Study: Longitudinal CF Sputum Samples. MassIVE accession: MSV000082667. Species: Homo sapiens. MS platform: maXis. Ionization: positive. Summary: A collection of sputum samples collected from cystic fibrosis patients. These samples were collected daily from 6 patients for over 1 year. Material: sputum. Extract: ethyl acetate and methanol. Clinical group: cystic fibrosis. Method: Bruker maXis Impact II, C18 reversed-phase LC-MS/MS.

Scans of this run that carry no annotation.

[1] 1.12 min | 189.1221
STRONG (above 10% of base peak)	86.092, 132.099, 143.115
WEAK (below 10%)	87.095, 133.104

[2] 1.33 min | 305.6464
STRONG (above 10% of base peak)	70.060, 84.039, 84.077, 102.053, 110.067, 120.077, 147.111, 166.058, 169.132, 176.080, 215.138, 221.103, 235.115, 239.118, 249.098, 267.110
WEAK (below 10%)	156.075, 167.081

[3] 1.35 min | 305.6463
STRONG (above 10% of base peak)	70.060, 84.040, 102.051, 110.067, 176.081, 215.138, 221.103, 249.099, 267.108
WEAK (below 10%)	72.075, 111.071, 129.098, 166.058, 167.077, 169.132, 222.103, 235.120, 239.114

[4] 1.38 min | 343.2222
STRONG (above 10% of base peak)	70.060, 84.075, 110.068, 129.099, 141.098, 169.095, 175.118, 181.098, 215.138
WEAK (below 10%)	84.039, 86.090, 102.054, 112.084, 130.102, 157.133, 158.089, 271.178

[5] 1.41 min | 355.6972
STRONG (above 10% of base peak)	70.060, 84.075, 110.067, 129.098, 194.090, 215.138, 239.115, 240.134, 249.098, 267.110
WEAK (below 10%)	98.020, 111.068, 116.069, 130.104, 152.050, 218.106, 284.139, 297.157

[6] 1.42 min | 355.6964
STRONG (above 10% of base peak)	70.060, 84.041, 84.075, 110.067, 116.066, 129.099, 141.101, 215.138, 239.115, 240.135, 267.109
WEAK (below 10%)	83.055, 169.094, 169.131, 176.077, 194.093, 212.139, 297.150

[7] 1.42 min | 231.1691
STRONG (above 10% of base peak)	86.092, 87.097, 129.100
WEAK (below 10%)	70.060, 72.079, 84.075, 116.066, 118.079, 120.074, 231.168

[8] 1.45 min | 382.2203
STRONG (above 10% of base peak)	70.060, 84.041, 84.076, 86.091, 102.050, 110.067, 113.066, 115.083, 129.099, 130.046, 130.085, 136.070, 156.075, 186.121, 188.067, 252.073, 286.150, 300.166

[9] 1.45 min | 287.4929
STRONG (above 10% of base peak)	70.060, 72.075, 84.039, 84.076, 86.091, 110.067, 112.082, 115.083, 126.062, 129.099, 130.082, 136.074, 141.101, 147.111, 152.056, 199.107, 240.135, 269.125

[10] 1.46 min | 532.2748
STRONG (above 10% of base peak)	84.041, 86.092, 102.051, 112.046, 129.099, 143.116, 159.075, 181.057, 188.070, 199.071, 201.123, 216.097, 226.082, 244.091, 245.080, 249.098, 270.109, 272.161

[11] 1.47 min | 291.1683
STRONG (above 10% of base peak)	72.075, 84.038, 84.077, 110.066, 129.099, 136.060, 143.115, 152.055, 230.149
WEAK (below 10%)	70.059, 86.092, 101.103, 102.048, 135.027, 139.083, 141.101, 147.109, 182.079

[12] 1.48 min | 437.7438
STRONG (above 10% of base peak)	70.058, 84.076, 110.066, 126.051, 127.084, 129.099, 155.078, 186.121, 244.129, 283.177, 380.229, 381.238
WEAK (below 10%)	98.053, 136.058, 147.074, 167.116, 195.113, 312.182
